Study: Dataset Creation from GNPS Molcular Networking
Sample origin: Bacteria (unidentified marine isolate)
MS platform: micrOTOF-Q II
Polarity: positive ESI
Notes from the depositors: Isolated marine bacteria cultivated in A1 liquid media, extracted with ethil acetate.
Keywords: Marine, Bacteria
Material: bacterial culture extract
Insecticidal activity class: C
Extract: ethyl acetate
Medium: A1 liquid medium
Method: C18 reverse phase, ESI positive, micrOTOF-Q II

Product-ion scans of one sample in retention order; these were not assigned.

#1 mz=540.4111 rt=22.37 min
strong (>30%): 115.072 353.244 502.333 523.358 538.387
medium (5-30%): 99.073 270.043 292.068 309.225 339.262 352.189 368.278 369.279 371.161 371.264 372.245 382.277 384.298 396.289 397.271 426.101 460.122 499.387 503.347 504.312 505.345 520.324 525.412

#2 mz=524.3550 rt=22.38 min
strong (>30%): 355.271 405.261 414.297 522.341
medium (5-30%): 99.075 120.086 283.182 285.128 311.133 339.256 352.289 353.278 354.268 356.346 368.300 370.284 371.249 385.303 386.279 388.238 392.662 415.277 422.266 460.283 462.354 488.355 521.338 522.145

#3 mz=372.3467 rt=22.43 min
strong (>30%): 311.297 372.348
medium (5-30%): 89.053 91.052 95.085 101.067 101.951 107.046 111.055 119.091 251.129 268.273 270.196 272.148 286.020 299.192 308.245 325.323 327.172 336.287 339.249 342.186 348.047 352.345 353.220 354.283 356.272 370.383

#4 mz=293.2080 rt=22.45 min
strong (>30%): 92.095 95.081 103.060 105.032 133.104 187.126 261.059 262.012 276.099 276.262 277.184 279.103 291.253

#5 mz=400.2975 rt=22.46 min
strong (>30%): 102.051 382.292 398.335
medium (5-30%): 95.075 97.111 99.099 105.073 107.091 113.028 116.071 120.069 124.119 143.085 200.208 263.155 268.143 277.217 295.225 296.295 299.260 326.144 329.062 356.279 363.289 367.252 383.299 384.297 385.158

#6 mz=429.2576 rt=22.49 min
strong (>30%): 311.290 429.261
medium (5-30%): 108.080 293.209 312.295
weak (<5%): 427.259

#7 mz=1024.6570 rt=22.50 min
strong (>30%): 1024.649
medium (5-30%): 297.180 322.196 323.202 326.256 328.187 340.217 435.293 441.278 453.305 471.312 527.338 566.384 567.387 584.393 685.447 686.447
weak (<5%): 327.248 358.230 360.219 423.261 456.281 459.286 472.306 474.310 526.362 554.351 569.343

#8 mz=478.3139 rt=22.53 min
strong (>30%): 324.251
medium (5-30%): 106.046 278.244 325.255 342.263
weak (<5%): 343.267

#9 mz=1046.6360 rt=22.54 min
strong (>30%): 1046.637
medium (5-30%): 522.280 572.363
weak (<5%): 316.120 330.332 353.276 389.024 410.289 414.274 440.236 443.294 452.307 478.989 497.307 524.365 525.300 536.232 565.324 573.366 574.351 584.334 680.334 690.169 803.469 846.521 857.488 933.579 995.290

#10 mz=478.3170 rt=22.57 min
strong (>30%): 324.253
medium (5-30%): 106.050 278.247 325.257 342.262 343.259 415.255
weak (<5%): 283.171 296.262 459.278

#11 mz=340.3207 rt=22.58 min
strong (>30%): 94.062 267.241 285.178 324.287 327.071
medium (5-30%): 91.045 95.084 98.094 102.044 105.066 111.081 123.119 128.050 137.053 147.114 163.072 198.879 239.033 254.180 260.763 276.087 284.149 297.138 298.180 303.224 304.263 320.258 320.982

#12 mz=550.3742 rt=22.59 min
strong (>30%): 398.285 444.309
medium (5-30%): 107.079 115.049 339.270 357.277 380.301 396.289 399.292 412.267 415.261 445.322 446.324 481.325 497.371 511.287 513.342 547.356 548.389
weak (<5%): 95.082 109.106 120.070 143.092 260.939 281.162 394.276 397.166 510.929
